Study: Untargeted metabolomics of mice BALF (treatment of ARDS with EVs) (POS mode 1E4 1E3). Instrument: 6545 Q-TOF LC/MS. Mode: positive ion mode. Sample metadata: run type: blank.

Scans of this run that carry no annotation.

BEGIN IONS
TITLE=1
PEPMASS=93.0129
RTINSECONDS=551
93.013 100
61.029 10
90.996 9
83.986 8
84.958 6
86.957 6
60.988 5
60.949 3
64.932 3
END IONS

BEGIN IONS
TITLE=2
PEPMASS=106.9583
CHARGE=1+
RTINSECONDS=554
74.932 100
75.001 39
88.953 31
59.007 16
77.018 16
89.020 11
69.954 6
78.923 4
END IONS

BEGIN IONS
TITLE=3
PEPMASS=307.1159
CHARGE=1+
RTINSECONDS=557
307.115 100
261.853 24
274.970 20
242.862 20
229.888 17
192.921 17
256.906 15
210.832 14
203.078 14
201.962 14
249.111 13
257.096 13
131.088 12
288.878 12
247.028 11
252.850 10
233.893 10
224.856 10
END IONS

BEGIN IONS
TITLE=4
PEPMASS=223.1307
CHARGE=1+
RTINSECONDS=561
172.956 100
84.958 92
174.948 74
190.908 63
152.016 62
153.023 53
186.968 52
57.034 50
191.068 48
204.983 47
190.976 47
187.946 46
83.021 45
130.886 38
142.982 36
161.037 35
116.932 35
204.956 32
END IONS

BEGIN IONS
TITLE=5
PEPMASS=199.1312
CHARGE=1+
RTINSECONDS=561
199.132 100
148.952 16
135.018 14
100.973 10
100.077 8
56.964 6
124.937 6
55.958 5
152.905 5
84.961 5
154.948 5
54.985 5
148.926 3
166.955 3
136.979 3
162.948 3
60.987 3
150.998 2
END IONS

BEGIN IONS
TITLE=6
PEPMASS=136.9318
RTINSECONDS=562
136.931 100
106.973 14
101.010 11
105.011 10
119.007 9
55.055 8
100.974 7
76.927 7
104.927 5
89.977 4
72.983 3
117.040 3
116.927 1
90.000 1
END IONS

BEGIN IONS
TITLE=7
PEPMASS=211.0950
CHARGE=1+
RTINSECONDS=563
211.094 100
192.937 57
170.918 46
180.989 37
150.993 33
174.910 17
99.044 16
105.034 12
84.962 12
170.967 3
192.986 3
170.985 2
132.902 2
136.938 1
END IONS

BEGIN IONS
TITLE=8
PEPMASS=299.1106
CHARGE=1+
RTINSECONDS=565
299.110 100
213.074 59
195.062 31
202.891 23
165.094 19
262.860 17
234.939 16
239.112 15
281.042 15
255.049 13
88.952 12
220.884 12
123.045 12
190.941 12
236.944 11
266.894 11
109.027 10
188.946 9
END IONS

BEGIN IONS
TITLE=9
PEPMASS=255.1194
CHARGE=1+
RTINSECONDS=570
255.120 100
193.102 54
167.105 41
211.105 31
204.886 28
190.940 24
209.050 24
210.903 21
127.076 17
222.980 16
168.109 15
153.019 13
194.936 13
84.959 9
244.884 9
236.997 8
123.040 7
211.134 3
END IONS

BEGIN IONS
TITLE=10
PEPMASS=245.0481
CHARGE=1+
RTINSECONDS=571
213.097 100
189.062 48
171.051 22
109.101 17
57.070 8
94.020 6
245.048 6
139.024 5
84.960 5
205.041 5
227.037 5
100.968 4
127.059 4
195.086 4
69.070 4
143.018 4
215.097 3
169.028 3
END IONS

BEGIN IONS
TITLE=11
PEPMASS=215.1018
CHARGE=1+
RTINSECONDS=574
109.101 100
198.150 81
140.915 59
88.109 42
136.931 39
69.071 32
127.063 29
100.075 24
159.021 23
197.081 21
178.993 21
170.152 17
169.032 16
141.022 15
162.934 12
152.917 11
128.924 11
88.981 10
END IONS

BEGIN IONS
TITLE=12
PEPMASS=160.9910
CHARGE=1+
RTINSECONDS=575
117.001 100
68.983 32
160.990 21
104.994 9
114.985 5
126.947 5
97.006 4
85.014 4
116.929 3
100.999 3
84.957 3
128.963 3
END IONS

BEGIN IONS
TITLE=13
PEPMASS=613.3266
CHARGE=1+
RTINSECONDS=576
491.291 100
613.330 18
492.295 17
167.101 4
531.808 2
END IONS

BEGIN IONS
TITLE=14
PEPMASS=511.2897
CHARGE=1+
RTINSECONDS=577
511.289 100
475.312 77
476.318 10
397.870 6
422.864 6
423.824 6
344.652 6
405.068 5
390.135 5
196.983 4
387.988 4
453.345 4
457.199 3
491.288 3
251.129 3
211.027 3
493.229 3
460.976 3
END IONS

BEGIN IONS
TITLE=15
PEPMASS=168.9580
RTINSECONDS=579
136.932 100
137.020 19
151.041 15
71.049 14
150.917 13
159.957 8
141.051 7
64.936 6
101.010 6
168.954 6
118.953 5
124.965 5
111.080 5
110.060 5
109.099 5
90.947 4
98.976 4
150.987 3
END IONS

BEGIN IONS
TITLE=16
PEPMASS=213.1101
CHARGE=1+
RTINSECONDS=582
213.109 100
163.014 43
130.990 26
84.959 25
151.076 24
180.972 23
184.910 22
137.074 12
194.909 11
150.964 4
131.013 3
END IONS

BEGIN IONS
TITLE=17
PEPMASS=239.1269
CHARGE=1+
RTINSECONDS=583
160.990 100
84.960 89
230.154 76
174.954 70
188.977 50
149.019 44
98.983 43
154.047 37
206.949 36
188.939 33
207.059 29
220.920 27
165.086 25
174.912 23
207.094 23
55.051 21
188.908 20
239.125 16
END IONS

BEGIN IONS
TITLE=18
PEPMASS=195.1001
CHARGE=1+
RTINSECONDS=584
84.959 100
195.098 13
118.946 13
107.087 9
133.003 9
148.957 8
85.967 8
177.056 7
130.947 7
131.943 6
162.954 5
56.963 5
174.972 5
176.951 5
176.986 5
178.005 5
163.019 4
163.073 4
END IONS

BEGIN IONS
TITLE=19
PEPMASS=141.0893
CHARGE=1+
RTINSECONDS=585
79.013 100
76.928 81
109.025 21
76.997 19
83.016 19
58.942 12
56.942 12
59.006 12
108.923 11
122.947 10
68.997 9
85.030 7
63.942 7
68.979 5
81.068 5
89.018 4
79.050 3
74.932 2
END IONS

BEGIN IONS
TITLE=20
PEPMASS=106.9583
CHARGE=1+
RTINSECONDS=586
74.932 100
75.002 57
59.007 49
88.953 28
79.056 19
77.016 14
89.018 11
92.061 10
84.959 8
91.052 5
56.963 3
89.073 3
69.099 2
END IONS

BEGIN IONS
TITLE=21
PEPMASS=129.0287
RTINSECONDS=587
129.029 100
100.932 27
97.004 17
109.024 15
84.960 12
98.973 5
68.981 5
85.013 2
126.882 2
96.961 1
86.961 1
85.075 1
END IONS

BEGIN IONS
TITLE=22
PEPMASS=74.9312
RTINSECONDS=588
74.930 100
65.977 5
END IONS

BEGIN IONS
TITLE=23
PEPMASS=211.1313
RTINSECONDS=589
211.131 100
194.049 11
80.949 10
193.865 8
178.070 6
153.025 5
84.959 5
192.933 4
178.885 4
96.016 4
164.968 4
193.048 3
160.971 3
193.023 3
168.093 2
178.983 2
195.053 2
187.806 2
END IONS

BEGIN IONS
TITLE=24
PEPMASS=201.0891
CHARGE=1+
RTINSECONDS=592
136.932 100
118.922 17
157.056 14
134.945 10
145.911 9
150.948 8
168.937 8
111.012 8
109.100 7
153.947 6
84.998 6
174.879 6
168.952 5
84.962 5
68.981 5
140.951 5
152.959 5
55.052 4
END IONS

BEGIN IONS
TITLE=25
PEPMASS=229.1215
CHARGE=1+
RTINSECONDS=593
183.070 100
178.975 98
57.071 96
127.110 49
165.131 46
198.906 36
84.957 21
183.098 13
END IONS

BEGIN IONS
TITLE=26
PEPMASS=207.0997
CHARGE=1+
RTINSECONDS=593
109.101 100
107.008 98
189.025 98
188.995 84
153.052 65
67.054 63
74.928 57
170.986 54
147.034 50
144.950 50
170.935 41
127.957 37
81.067 35
142.991 35
151.040 34
98.942 29
175.026 27
84.960 26
END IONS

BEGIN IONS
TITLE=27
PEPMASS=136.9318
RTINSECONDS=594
136.933 100
119.008 16
104.938 11
92.978 8
76.928 7
106.944 7
108.957 4
118.918 3
81.065 2
119.040 1
END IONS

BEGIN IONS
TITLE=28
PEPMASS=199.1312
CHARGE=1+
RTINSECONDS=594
84.960 100
166.959 63
74.998 51
123.029 38
181.978 38
166.939 37
135.030 30
123.011 25
150.965 23
98.975 21
58.962 21
85.065 21
168.988 20
112.990 18
97.966 16
199.135 16
80.948 16
152.918 15
END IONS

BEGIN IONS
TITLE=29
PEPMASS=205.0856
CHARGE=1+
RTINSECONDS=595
154.973 100
84.959 91
140.958 74
172.986 51
64.009 45
124.964 40
105.012 35
156.954 35
138.936 34
172.936 34
186.999 33
176.891 31
104.995 29
76.928 27
121.007 24
122.949 17
68.978 13
131.002 11
END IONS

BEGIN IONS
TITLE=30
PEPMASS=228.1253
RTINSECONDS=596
228.125 100
192.964 10
219.911 8
165.129 8
192.937 8
197.028 6
195.946 3
102.010 2
209.924 2
210.998 1
196.847 1
END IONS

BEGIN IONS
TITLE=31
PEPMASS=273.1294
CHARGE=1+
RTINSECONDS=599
141.119 100
166.898 88
229.121 77
241.092 74
137.058 67
245.887 64
226.917 63
85.063 60
204.960 60
148.075 49
98.985 47
255.916 47
202.930 42
206.939 39
211.094 37
164.872 35
254.849 35
218.927 32
END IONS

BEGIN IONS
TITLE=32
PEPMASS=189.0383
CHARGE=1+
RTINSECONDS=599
84.957 100
117.932 91
56.964 86
110.971 64
127.008 61
142.979 49
143.040 49
152.981 43
94.000 36
170.937 36
129.017 29
168.939 26
110.984 22
73.063 19
171.863 14
171.117 8
152.896 7
70.981 5
END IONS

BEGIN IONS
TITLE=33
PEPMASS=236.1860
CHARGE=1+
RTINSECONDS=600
204.886 100
84.959 79
160.974 67
192.940 49
218.939 41
193.914 36
131.082 33
190.938 33
190.896 30
130.883 30
122.988 29
193.944 29
88.952 24
171.969 24
217.939 19
51.941 19
218.030 17
218.889 17
END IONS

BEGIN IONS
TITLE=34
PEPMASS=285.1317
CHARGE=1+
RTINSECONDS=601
285.131 100
139.004 24
240.090 23
214.954 18
211.084 18
120.082 16
80.946 15
216.899 13
219.060 10
84.958 10
234.952 9
252.938 9
253.872 9
207.069 8
127.023 8
162.900 8
110.060 6
179.101 5
END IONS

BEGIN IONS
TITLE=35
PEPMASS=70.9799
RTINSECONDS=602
71.049 100
70.979 17
71.090 1
END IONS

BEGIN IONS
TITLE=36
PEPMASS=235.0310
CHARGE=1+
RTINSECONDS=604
217.023 100
216.942 43
173.033 33
235.033 27
73.065 13
111.014 12
117.067 12
184.905 12
84.958 9
127.043 9
114.967 8
74.928 8
189.028 8
172.935 7
172.989 6
145.017 6
142.998 6
88.998 5
END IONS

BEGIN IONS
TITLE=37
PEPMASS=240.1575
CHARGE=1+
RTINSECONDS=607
155.920 100
208.914 97
208.132 79
190.898 63
166.939 49
160.915 48
189.916 47
222.877 46
100.993 45
70.981 40
84.957 37
175.951 26
144.974 25
138.061 25
214.921 24
193.952 19
85.962 18
205.002 17
END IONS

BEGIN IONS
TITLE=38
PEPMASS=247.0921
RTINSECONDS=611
247.095 100
214.916 62
214.967 18
223.973 15
214.998 12
182.934 9
140.916 9
229.010 7
215.072 6
237.963 6
136.928 4
212.974 4
216.229 2
211.003 2
END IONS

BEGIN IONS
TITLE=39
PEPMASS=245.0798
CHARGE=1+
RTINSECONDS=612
84.958 100
118.950 82
198.912 63
128.968 58
97.104 57
98.973 49
194.990 48
180.886 44
133.051 42
197.883 41
209.084 41
226.905 40
240.936 32
213.017 31
188.933 29
125.095 27
141.919 27
199.028 27
END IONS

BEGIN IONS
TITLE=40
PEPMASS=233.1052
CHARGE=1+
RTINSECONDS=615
136.934 100
124.990 60
153.893 55
200.934 53
215.944 51
84.962 50
145.012 47
212.951 47
158.997 40
111.044 39
134.059 34
140.918 32
134.939 31
159.051 29
175.008 26
175.045 25
201.002 22
214.938 19
END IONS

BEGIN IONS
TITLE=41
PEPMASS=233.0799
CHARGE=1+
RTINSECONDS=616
233.082 100
142.982 36
191.007 24
83.023 21
129.052 20
118.919 14
84.962 13
116.974 13
182.938 12
175.039 10
214.942 9
105.030 7
156.919 7
172.917 6
201.082 5
111.040 5
175.053 5
168.958 5
END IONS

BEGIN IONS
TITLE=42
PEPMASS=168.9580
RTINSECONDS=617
136.932 100
168.957 52
151.033 36
136.956 34
133.102 17
134.906 16
105.067 13
152.922 12
151.111 10
141.002 9
93.069 9
137.061 8
107.086 7
123.001 7
111.081 6
122.979 6
134.937 6
118.919 5
END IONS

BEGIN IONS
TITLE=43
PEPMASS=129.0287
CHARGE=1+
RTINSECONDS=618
97.004 100
68.983 19
56.942 17
84.959 15
83.009 12
79.013 11
85.014 11
76.998 8
55.052 7
129.027 6
127.051 6
100.930 6
110.955 5
76.927 5
109.021 4
115.011 2
END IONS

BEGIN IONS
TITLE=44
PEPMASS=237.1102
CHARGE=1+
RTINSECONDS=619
191.094 100
192.937 90
190.938 73
219.021 71
83.009 55
205.886 51
237.108 50
200.973 49
98.097 34
144.939 32
100.074 30
172.936 24
170.936 23
157.957 22
123.987 20
101.009 20
128.941 20
174.990 19
END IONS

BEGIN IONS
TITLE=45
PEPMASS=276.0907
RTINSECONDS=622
276.090 100
146.063 12
244.016 11
102.055 10
241.900 9
261.071 7
244.914 7
231.102 6
244.950 6
195.137 6
266.937 5
242.855 5
125.096 4
266.899 4
258.930 4
244.970 3
226.973 3
259.905 3
END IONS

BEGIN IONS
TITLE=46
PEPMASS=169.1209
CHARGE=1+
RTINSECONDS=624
136.931 100
118.921 34
133.023 24
119.008 13
68.009 12
81.068 10
113.938 9
71.048 9
150.988 7
125.096 7
106.944 7
74.929 6
109.025 6
123.013 6
76.926 6
134.098 6
108.972 6
93.070 6
END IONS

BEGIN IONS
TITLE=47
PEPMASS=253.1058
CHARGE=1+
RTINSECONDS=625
188.913 100
84.958 88
216.938 63
202.964 51
174.954 48
234.943 46
188.939 38
234.969 36
124.041 31
190.940 29
171.093 28
210.885 25
207.065 25
208.914 24
61.038 24
207.001 23
133.104 22
191.144 20
END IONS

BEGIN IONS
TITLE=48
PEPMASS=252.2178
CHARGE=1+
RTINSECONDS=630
84.959 100
176.057 81
173.958 70
219.817 61
196.061 59
189.969 59
153.021 54
174.948 50
98.984 48
207.067 44
233.951 34
215.943 33
202.959 27
124.993 26
188.969 25
136.060 25
206.008 24
225.077 17
END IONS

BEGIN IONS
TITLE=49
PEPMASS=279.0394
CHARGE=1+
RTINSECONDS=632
279.039 100
84.960 68
141.088 15
246.949 15
249.145 14
193.076 12
214.918 12
261.145 8
228.899 8
156.867 7
201.023 5
218.972 5
159.117 4
189.119 2
249.176 2
END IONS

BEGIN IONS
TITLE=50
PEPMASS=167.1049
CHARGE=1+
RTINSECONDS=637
88.954 100
105.010 88
88.966 75
117.029 68
76.929 64
148.999 52
120.952 46
68.984 46
98.989 43
83.062 43
57.933 38
119.007 37
58.942 35
120.933 34
132.942 28
134.947 26
74.931 26
74.009 24
END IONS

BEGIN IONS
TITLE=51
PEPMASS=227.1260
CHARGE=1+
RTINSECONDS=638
84.960 100
209.048 49
111.043 41
81.000 26
195.090 24
191.039 23
194.938 22
130.946 22
163.112 22
195.103 20
153.024 16
209.119 16
88.975 16
178.947 14
151.078 11
194.858 3
85.055 2
END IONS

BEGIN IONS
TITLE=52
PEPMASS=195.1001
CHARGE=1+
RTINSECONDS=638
84.959 100
163.061 24
148.959 18
118.948 18
162.955 14
177.110 12
144.925 12
93.071 12
163.012 11
109.027 11
149.137 9
134.943 9
147.025 8
149.095 7
163.037 6
130.948 6
145.024 5
166.957 4
END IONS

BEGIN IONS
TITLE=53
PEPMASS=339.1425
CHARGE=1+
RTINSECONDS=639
121.062 100
209.077 54
339.142 46
165.051 42
137.057 35
309.249 34
98.098 33
331.153 32
251.125 30
164.081 29
66.006 27
290.009 27
111.003 27
288.899 26
266.984 24
229.124 21
233.096 20
123.040 19
END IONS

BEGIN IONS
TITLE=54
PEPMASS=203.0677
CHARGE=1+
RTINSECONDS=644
152.979 100
84.958 39
104.920 23
127.005 22
166.993 22
125.097 17
56.939 17
148.955 17
168.939 16
57.031 11
134.941 11
122.965 10
108.968 8
133.979 7
150.913 7
128.989 6
161.024 5
161.135 5
END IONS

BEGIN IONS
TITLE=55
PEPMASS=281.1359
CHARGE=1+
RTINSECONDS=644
281.136 100
230.965 54
218.885 43
216.943 41
209.080 33
226.909 31
217.914 31
193.119 30
235.098 25
235.862 22
268.817 20
213.945 17
249.061 17
129.087 17
208.921 16
203.055 15
216.895 15
191.886 14
END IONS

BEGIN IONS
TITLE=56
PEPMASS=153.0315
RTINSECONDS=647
153.031 100
120.978 35
88.954 17
135.027 16
121.004 13
109.100 7
125.061 4
84.959 3
120.933 1
135.061 1
END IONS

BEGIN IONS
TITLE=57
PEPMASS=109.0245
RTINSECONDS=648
109.024 100
76.928 65
78.956 17
107.010 15
84.956 10
99.977 10
78.973 3
79.013 3
END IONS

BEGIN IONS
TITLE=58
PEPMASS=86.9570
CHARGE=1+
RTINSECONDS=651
59.008 100
58.953 61
54.944 31
69.071 30
55.001 24
84.960 14
END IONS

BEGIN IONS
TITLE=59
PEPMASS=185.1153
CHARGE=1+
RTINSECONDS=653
136.984 100
120.954 80
152.980 65
84.960 58
135.019 57
138.963 37
148.957 31
122.967 30
153.030 28
166.995 26
102.942 25
167.051 22
171.954 22
130.075 21
152.920 17
107.933 16
167.108 16
140.068 12
END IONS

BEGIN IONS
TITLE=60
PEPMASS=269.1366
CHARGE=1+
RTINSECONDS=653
269.137 100
218.938 57
204.891 30
216.942 28
103.041 22
83.086 22
67.979 20
190.942 20
218.915 19
86.954 19
236.940 15
111.045 14
223.075 14
222.935 14
203.952 13
186.835 13
131.084 12
167.068 10
END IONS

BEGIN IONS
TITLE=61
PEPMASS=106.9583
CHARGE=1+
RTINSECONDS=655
74.931 100
75.002 81
89.018 35
59.007 34
77.017 24
84.959 18
74.972 17
88.952 13
65.037 10
91.051 6
56.941 6
75.053 2
END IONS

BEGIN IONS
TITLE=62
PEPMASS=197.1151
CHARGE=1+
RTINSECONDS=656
134.970 100
149.017 51
147.003 50
84.961 42
146.958 42
178.952 34
141.912 30
96.021 29
83.021 27
179.105 25
102.950 23
141.040 23
150.968 17
78.031 17
178.978 13
147.040 10
164.928 10
178.918 10
END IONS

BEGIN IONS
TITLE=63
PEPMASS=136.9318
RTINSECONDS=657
136.934 100
119.009 14
118.954 9
101.006 7
118.918 5
62.981 5
98.988 5
108.984 5
105.006 4
120.948 4
83.007 3
76.924 3
106.977 1
END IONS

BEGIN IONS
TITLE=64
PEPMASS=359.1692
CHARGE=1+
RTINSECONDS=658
359.168 100
157.087 9
238.169 8
231.083 8
111.078 8
301.161 7
296.207 7
258.985 7
83.087 6
269.837 6
291.924 6
255.142 6
350.227 6
295.705 6
281.111 5
280.884 5
130.069 4
341.162 4
END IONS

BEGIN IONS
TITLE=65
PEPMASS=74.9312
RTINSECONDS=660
74.930 100
62.467 2
END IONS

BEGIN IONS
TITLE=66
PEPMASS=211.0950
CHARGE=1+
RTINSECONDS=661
161.025 100
178.958 69
84.958 62
174.961 44
69.068 40
132.898 35
110.978 27
176.036 22
134.958 21
209.115 21
192.936 19
162.979 17
193.053 17
196.974 16
164.938 15
145.024 15
209.127 12
134.916 12
END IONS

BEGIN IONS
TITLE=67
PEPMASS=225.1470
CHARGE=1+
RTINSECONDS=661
225.146 100
192.941 20
160.993 19
76.927 16
117.000 12
84.961 9
162.912 8
114.954 7
160.936 7
96.991 7
99.043 7
181.054 7
121.877 6
193.043 5
206.950 5
131.006 4
128.965 4
207.019 4
END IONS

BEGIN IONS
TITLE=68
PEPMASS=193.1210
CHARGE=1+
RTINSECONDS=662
84.959 100
154.962 32
131.007 28
56.964 21
163.032 19
139.006 18
131.081 15
127.918 14
160.942 11
135.045 10
145.029 9
74.931 9
137.056 8
156.981 8
98.945 7
142.944 6
148.947 6
151.105 5
END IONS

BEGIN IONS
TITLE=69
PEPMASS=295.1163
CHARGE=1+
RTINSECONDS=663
295.115 100
248.953 33
215.884 29
88.978 27
216.938 25
230.960 25
84.961 24
230.886 23
263.091 23
136.930 21
256.886 21
161.094 18
212.985 18
214.941 17
107.049 17
167.010 16
244.901 15
123.045 15
END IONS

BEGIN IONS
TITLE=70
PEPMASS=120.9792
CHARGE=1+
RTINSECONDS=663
88.953 100
59.030 22
59.006 16
90.993 16
102.998 13
89.017 11
61.038 10
60.987 9
88.989 9
93.069 8
86.952 8
56.940 7
62.981 6
103.036 6
72.987 5
74.998 4
116.929 4
60.957 3
END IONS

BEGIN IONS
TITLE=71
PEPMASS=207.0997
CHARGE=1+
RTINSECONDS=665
84.959 100
158.998 30
174.961 18
58.959 16
189.049 15
59.048 13
147.046 12
86.974 11
125.096 8
162.941 7
156.957 7
74.973 6
130.939 6
128.961 5
85.100 3
188.984 2
84.994 2
END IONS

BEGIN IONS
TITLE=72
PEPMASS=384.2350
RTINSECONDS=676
384.235 100
351.804 6
362.234 4
352.071 4
352.366 4
351.921 4
361.232 3
256.882 3
350.855 2
352.927 2
343.962 2
324.081 2
351.952 2
365.936 1
335.111 1
352.963 1
353.075 1
END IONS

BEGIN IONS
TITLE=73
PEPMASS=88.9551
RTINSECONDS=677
88.952 100
57.069 31
60.986 11
59.007 9
71.049 7
70.982 7
78.987 7
86.952 5
65.976 5
56.940 4
79.004 1
END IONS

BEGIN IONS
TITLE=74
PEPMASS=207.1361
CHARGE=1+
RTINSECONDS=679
84.961 100
127.946 90
97.064 79
192.958 71
160.934 69
175.025 57
81.950 53
130.939 49
141.936 45
132.882 45
90.975 42
174.928 31
93.997 28
207.134 26
118.945 20
125.061 16
175.932 10
81.969 8
END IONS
